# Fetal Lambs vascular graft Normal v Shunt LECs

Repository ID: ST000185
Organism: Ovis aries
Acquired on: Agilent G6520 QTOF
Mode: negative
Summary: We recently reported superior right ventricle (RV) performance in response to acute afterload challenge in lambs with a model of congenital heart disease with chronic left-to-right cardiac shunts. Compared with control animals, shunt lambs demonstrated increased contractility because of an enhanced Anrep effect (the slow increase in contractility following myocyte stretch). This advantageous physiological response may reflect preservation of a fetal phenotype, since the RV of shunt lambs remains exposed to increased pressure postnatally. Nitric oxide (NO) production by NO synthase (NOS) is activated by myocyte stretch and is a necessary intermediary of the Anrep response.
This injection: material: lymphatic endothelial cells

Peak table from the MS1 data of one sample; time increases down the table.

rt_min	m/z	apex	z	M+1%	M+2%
32.20	285.097	1.1e3	-	-	-
32.20	496.888	8.6e2	-	-	-
32.22	440.852	1.0e3	-	-	-
32.22	181.003	8.7e2	-	-	-
32.22	186.969	8.5e2	-	-	-
32.23	908.053	1.2e3	-	-	-
32.23	414.834	8.3e2	-	-	-
32.25	177.041	1.1e3	-	-	-
32.25	968.998	9.6e2	-	-	-
32.27	323.002	9.4e2	-	-	-
32.27	174.958	8.8e2	-	-	-
32.27	498.877	8.0e2	-	-	-
32.30	194.934	1.4e3	-	-	-
32.30	474.840	1.0e3	-	-	-
32.30	210.928	9.7e2	-	-	-
32.30	434.873	8.9e2	-	-	-
32.30	1032.983	7.9e2	-	-	-
32.30	185.154	7.8e2	-	-	-
32.32	129.091	1.3e3	-	-	-
32.32	187.009	9.4e2	-	-	-
32.32	402.974	8.8e2	-	-	-
32.32	866.997	8.8e2	-	-	-
32.32	416.803	7.9e2	-	-	-
32.33	218.926	1.1e3	-	-	-
32.33	474.850	1.0e3	-	-	-
32.33	1031.011	7.7e2	-	-	-
32.35	470.884	1.1e3	-	-	-
32.35	137.003	9.9e2	-	-	-
32.35	342.962	9.7e2	-	-	-
32.37	280.238	1.2e3	-	-	-
32.37	969.005	1.0e3	-	-	-
32.37	156.951	8.3e2	-	-	-
32.38	1036.069	7.9e2	-	-	-
32.40	194.883	1.5e3	-	-	-
32.40	177.036	9.6e2	-	-	-
32.40	486.938	9.1e2	-	-	-
32.40	414.826	8.9e2	-	-	-
32.42	544.968	9.0e2	-	-	-
32.43	174.955	8.6e2	-	-	-
32.45	445.189	1.2e3	-	-	-
